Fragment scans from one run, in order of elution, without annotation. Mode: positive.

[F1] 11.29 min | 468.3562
159.041 5
165.090 2
188.045 6
189.051 3
202.060 21
244.107 1
257.114 2
271.133 1
327.192 2
397.275 2
425.340 18
453.338 2
468.358 100

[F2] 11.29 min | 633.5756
57.073 1
111.115 1
135.115 1
165.164 1
263.125 1
264.273 1
265.250 1
295.297 1
564.443 2
565.450 6
633.585 100

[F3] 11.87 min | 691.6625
301.140 10
369.355 2
370.355 2
413.266 24
673.477 1
691.659 100

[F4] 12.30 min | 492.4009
102.128 100
363.171 6
419.235 4
475.297 10
492.408 26

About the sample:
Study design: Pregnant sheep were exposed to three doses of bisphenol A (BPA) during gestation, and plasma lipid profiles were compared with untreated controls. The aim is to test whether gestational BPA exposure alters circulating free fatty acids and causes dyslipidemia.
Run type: pooled QC
Project: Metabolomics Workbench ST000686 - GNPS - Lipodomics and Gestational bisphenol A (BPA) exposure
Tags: Metabolomics Workbench, ST000686, MS analysis
